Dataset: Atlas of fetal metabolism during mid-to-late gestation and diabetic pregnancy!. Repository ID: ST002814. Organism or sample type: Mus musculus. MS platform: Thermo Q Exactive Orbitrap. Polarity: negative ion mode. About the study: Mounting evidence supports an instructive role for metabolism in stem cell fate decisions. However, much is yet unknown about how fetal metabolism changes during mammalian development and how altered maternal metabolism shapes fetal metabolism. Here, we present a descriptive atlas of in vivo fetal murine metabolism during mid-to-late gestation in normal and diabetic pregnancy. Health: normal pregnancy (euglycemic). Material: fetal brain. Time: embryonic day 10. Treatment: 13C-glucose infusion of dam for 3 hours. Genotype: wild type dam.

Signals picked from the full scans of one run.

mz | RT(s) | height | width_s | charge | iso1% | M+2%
239.871 | 687 | 1.3e5 | 21 | - | - | -
236.870 | 687 | 1.2e5 | 25 | - | - | -
94.992 | 687 | 8.5e4 | 42 | - | - | -
318.847 | 687 | 7.4e4 | 25 | - | - | -
312.849 | 687 | 4.8e4 | 21 | - | - | -
315.848 | 687 | 4.7e4 | 25 | - | - | -
176.941 | 687 | 4.2e4 | 91 | - | - | -
160.891 | 687 | 4.2e4 | 21 | - | - | -
159.893 | 687 | 3.7e4 | 21 | - | - | -
314.847 | 687 | 3.6e4 | 21 | - | - | -
317.848 | 687 | 3.4e4 | 21 | - | - | -
156.894 | 687 | 3.4e4 | 21 | - | - | -
320.850 | 687 | 3.0e4 | 21 | - | - | -
164.894 | 687 | 2.6e4 | 21 | - | - | -
161.893 | 687 | 2.4e4 | 18 | - | - | -
158.892 | 687 | 2.0e4 | 21 | - | - | -
241.870 | 687 | 1.9e4 | 18 | - | - | -
262.852 | 687 | 1.6e4 | 18 | - | - | -
210.004 | 687 | 1.3e4 | 32 | - | - | -
407.901 | 687 | 1.0e4 | 70 | - | - | -
156.954 | 687 | 1.0e4 | 74 | - | - | -
127.075 | 687 | 8.6e3 | 328 | - | - | -
173.008 | 690 | 1.0e5 | 18 | - | - | -
585.046 | 690 | 6.2e4 | 18 | 1 | 28 | -
162.892 | 690 | 6.1e4 | 21 | - | - | -
316.847 | 690 | 5.7e4 | 25 | - | - | -
582.036 | 690 | 4.3e4 | 18 | 1 | 57 | -
601.009 | 690 | 3.7e4 | 18 | 1 | 37 | -
197.008 | 690 | 2.7e4 | 21 | - | - | -
338.988 | 690 | 2.3e4 | 74 | - | - | -
584.042 | 690 | 2.1e4 | 18 | - | - | -
184.953 | 690 | 2.1e4 | 32 | - | - | -
622.991 | 690 | 1.6e4 | 18 | - | - | -
127.014 | 690 | 1.5e4 | 46 | - | - | -
168.948 | 690 | 1.2e4 | 77 | - | - | -
260.851 | 690 | 9.0e3 | 14 | - | - | -
242.103 | 690 | 8.9e3 | 212 | - | - | -
228.204 | 690 | 8.0e3 | 63 | - | - | -
129.018 | 694 | 1.7e5 | 21 | - | - | -
163.998 | 694 | 3.0e4 | 21 | - | - | -
185.029 | 694 | 1.8e4 | 87 | - | - | -
182.936 | 698 | 9.5e4 | 35 | - | - | -
182.955 | 698 | 6.3e4 | 53 | - | - | -
182.987 | 698 | 5.7e4 | 28 | - | - | -
184.933 | 698 | 3.0e4 | 59 | - | - | -
521.982 | 698 | 3.0e4 | 42 | 1 | 34 | -
94.969 | 698 | 2.4e4 | 118 | - | - | -
145.013 | 698 | 1.7e4 | 21 | - | - | -
152.970 | 698 | 1.5e4 | 74 | - | - | -
162.959 | 698 | 1.5e4 | 74 | - | - | -
215.046 | 698 | 1.4e4 | 331 | - | - | -
242.913 | 698 | 1.4e4 | 67 | - | - | -
172.932 | 698 | 1.2e4 | 84 | - | - | -
224.947 | 698 | 1.0e4 | 67 | - | - | -
166.030 | 698 | 9.5e3 | 101 | - | - | -
230.904 | 698 | 9.3e3 | 70 | - | - | -
222.914 | 701 | 7.7e4 | 81 | - | - | -
156.004 | 701 | 6.7e4 | 21 | - | - | -
233.030 | 701 | 3.9e4 | 21 | - | - | -
246.929 | 701 | 3.9e4 | 74 | - | - | -
258.891 | 701 | 2.1e4 | 77 | - | - | -
312.902 | 701 | 1.4e4 | 70 | - | - | -
262.907 | 701 | 1.4e4 | 63 | - | - | -
328.878 | 701 | 1.3e4 | 63 | - | - | -
234.932 | 701 | 1.2e4 | 84 | - | - | -
172.975 | 701 | 1.2e4 | 74 | - | - | -
112.014 | 701 | 1.2e4 | 18 | - | - | -
235.036 | 701 | 1.2e4 | 14 | - | - | -
236.040 | 701 | 1.2e4 | 14 | - | - | -
174.940 | 701 | 1.1e4 | 63 | - | - | -
226.108 | 701 | 1.1e4 | 161 | - | - | -
290.016 | 701 | 1.0e4 | 77 | - | - | -
390.951 | 701 | 1.0e4 | 14 | - | - | -
288.895 | 701 | 8.8e3 | 60 | - | - | -
276.901 | 701 | 8.6e3 | 39 | - | - | -
171.029 | 705 | 2.1e4 | 25 | - | - | -
543.950 | 705 | 1.8e4 | 28 | - | - | -
188.954 | 705 | 1.7e4 | 77 | - | - | -
206.936 | 705 | 1.6e4 | 77 | - | - | -
173.035 | 705 | 1.4e4 | 18 | - | - | -
256.890 | 705 | 1.3e4 | 67 | - | - | -
238.948 | 705 | 1.2e4 | 60 | - | - | -
306.897 | 705 | 1.2e4 | 57 | - | - | -
282.906 | 705 | 1.1e4 | 67 | - | - | -
430.872 | 705 | 8.5e3 | 60 | - | - | -
145.982 | 705 | 8.2e3 | 49 | - | - | -
338.894 | 705 | 8.1e3 | 25 | - | - | -
235.953 | 708 | 8.7e4 | 84 | - | - | -
194.939 | 708 | 3.1e4 | 100 | - | - | -
345.127 | 708 | 1.3e4 | 24 | - | - | -
354.878 | 708 | 1.1e4 | 63 | - | - | -
360.887 | 708 | 1.1e4 | 57 | - | - | -
316.044 | 708 | 8.4e3 | 63 | - | - | -
284.048 | 708 | 8.3e3 | 67 | - | - | -
323.145 | 712 | 5.5e4 | 28 | - | - | -
350.860 | 712 | 2.4e4 | 102 | - | - | -
485.198 | 712 | 2.4e4 | 28 | - | - | -
184.937 | 712 | 1.2e4 | 100 | - | - | -
398.872 | 712 | 1.1e4 | 49 | - | - | -
368.870 | 712 | 9.4e3 | 18 | - | - | -
139.974 | 715 | 1.4e4 | 72 | - | - | -
292.891 | 715 | 1.3e4 | 120 | - | - | -
117.927 | 719 | 1.1e5 | 71 | 1 | 10 | -
140.982 | 719 | 1.1e5 | 20 | - | - | -
196.902 | 719 | 4.4e4 | 64 | - | - | -
290.893 | 719 | 2.9e4 | 58 | - | - | -
356.897 | 719 | 1.2e4 | 141 | - | - | -
131.070 | 719 | 9.2e3 | 348 | - | - | -
142.086 | 719 | 8.0e3 | 104 | - | - | -
272.883 | 722 | 1.6e5 | 98 | - | - | -
182.937 | 722 | 8.8e4 | 23 | - | - | -
192.910 | 722 | 6.4e4 | 64 | - | - | -
182.899 | 722 | 5.6e4 | 35 | - | - | -
273.883 | 722 | 3.7e4 | 102 | - | - | -
182.987 | 722 | 3.5e4 | 13 | - | - | -
265.045 | 722 | 2.5e4 | 30 | - | - | -
184.895 | 722 | 1.9e4 | 24 | - | - | -
274.880 | 722 | 1.8e4 | 68 | - | - | -
381.202 | 722 | 1.7e4 | 78 | - | - | -
278.920 | 722 | 1.5e4 | 169 | - | - | -
138.909 | 722 | 1.3e4 | 47 | - | - | -
116.914 | 722 | 1.3e4 | 41 | - | - | -
94.955 | 722 | 1.3e4 | 24 | - | - | -
99.924 | 722 | 1.3e4 | 64 | - | - | -
116.961 | 722 | 1.2e4 | 28 | - | - | -
235.181 | 722 | 1.1e4 | 67 | - | - | -
261.149 | 722 | 1.1e4 | 368 | - | - | -
270.888 | 722 | 9.8e3 | 40 | - | - | -
132.966 | 722 | 9.1e3 | 159 | - | - | -
285.038 | 725 | 6.6e4 | 30 | - | - | -
251.062 | 725 | 5.6e4 | 27 | - | - | -
243.081 | 725 | 5.4e4 | 30 | - | - | -
114.933 | 725 | 4.8e4 | 71 | - | - | -
115.919 | 725 | 4.4e4 | 20 | - | - | -
309.053 | 725 | 4.2e4 | 30 | 1 | 19 | -
351.009 | 725 | 3.2e4 | 34 | - | - | -
269.060 | 725 | 2.8e4 | 27 | - | - | -
334.141 | 725 | 2.6e4 | 30 | - | - | -
357.026 | 725 | 2.6e4 | 34 | - | - | -
321.059 | 725 | 2.2e4 | 13 | - | - | -
281.022 | 725 | 2.2e4 | 30 | - | - | -
170.100 | 725 | 2.0e4 | 75 | - | - | -
419.149 | 725 | 1.7e4 | 13 | - | - | -
252.081 | 725 | 1.6e4 | 27 | - | - | -
453.124 | 725 | 1.5e4 | 20 | - | - | -
321.014 | 725 | 1.4e4 | 30 | - | - | -
340.183 | 725 | 1.2e4 | 17 | - | - | -
182.943 | 725 | 1.2e4 | 20 | - | - | -
385.015 | 725 | 1.1e4 | 13 | - | - | -
374.134 | 725 | 1.1e4 | 13 | - | - | -
305.036 | 725 | 1.1e4 | 27 | - | - | -
396.165 | 725 | 1.0e4 | 23 | - | - | -
85.003 | 725 | 1.0e4 | 169 | - | - | -
235.121 | 725 | 9.7e3 | 310 | - | - | -
185.117 | 725 | 9.3e3 | 49 | - | - | -
194.934 | 725 | 8.7e3 | 37 | - | - | -
440.105 | 725 | 8.7e3 | 13 | - | - | -
194.896 | 725 | 8.5e3 | 27 | - | - | -
261.079 | 725 | 8.4e3 | 20 | - | - | -
265.057 | 729 | 1.4e5 | 27 | - | - | -
203.088 | 729 | 1.4e5 | 30 | 1 | 10 | 14
219.065 | 729 | 1.1e5 | 30 | - | - | -
229.080 | 729 | 1.0e5 | 27 | - | - | -
182.955 | 729 | 7.7e4 | 113 | - | - | -
183.031 | 729 | 5.6e4 | 91 | - | - | -
291.055 | 729 | 5.1e4 | 27 | - | - | -
331.183 | 729 | 5.0e4 | 20 | - | - | -
241.086 | 729 | 4.1e4 | 27 | - | - | -
269.073 | 729 | 4.1e4 | 27 | - | - | -
287.039 | 729 | 3.7e4 | 27 | - | - | -
223.087 | 729 | 3.3e4 | 30 | - | - | -
245.023 | 729 | 3.1e4 | 20 | - | - | -
118.926 | 729 | 3.0e4 | 71 | - | - | -
212.088 | 729 | 2.6e4 | 30 | - | - | -
413.132 | 729 | 2.5e4 | 20 | - | - | -
371.175 | 729 | 2.3e4 | 20 | - | - | -
347.161 | 729 | 2.3e4 | 17 | - | - | -
356.186 | 729 | 2.2e4 | 23 | - | - | -
397.040 | 729 | 2.1e4 | 23 | - | - | -
433.144 | 729 | 1.9e4 | 17 | - | - | -
156.065 | 729 | 1.8e4 | 239 | - | - | -
353.178 | 729 | 1.8e4 | 13 | - | - | -
267.036 | 729 | 1.8e4 | 23 | - | - | -
146.094 | 729 | 1.7e4 | 17 | - | - | -
301.064 | 729 | 1.6e4 | 17 | - | - | -
427.007 | 729 | 1.6e4 | 23 | - | - | -
327.031 | 729 | 1.6e4 | 30 | - | - | -
351.182 | 729 | 1.5e4 | 13 | - | - | -
116.894 | 729 | 1.5e4 | 37 | - | - | -
245.054 | 729 | 1.4e4 | 23 | - | - | -
281.030 | 729 | 1.4e4 | 13 | - | - | -
199.069 | 729 | 1.4e4 | 17 | - | - | -
437.147 | 729 | 1.3e4 | 17 | - | - | -
116.941 | 729 | 1.3e4 | 31 | - | - | -
237.091 | 729 | 1.3e4 | 403 | - | - | -
457.019 | 729 | 1.3e4 | 23 | - | - | -
194.832 | 729 | 1.2e4 | 37 | - | - | -
277.056 | 729 | 1.1e4 | 27 | - | - | -
379.042 | 729 | 1.1e4 | 27 | - | - | -
303.012 | 729 | 1.1e4 | 20 | - | - | -
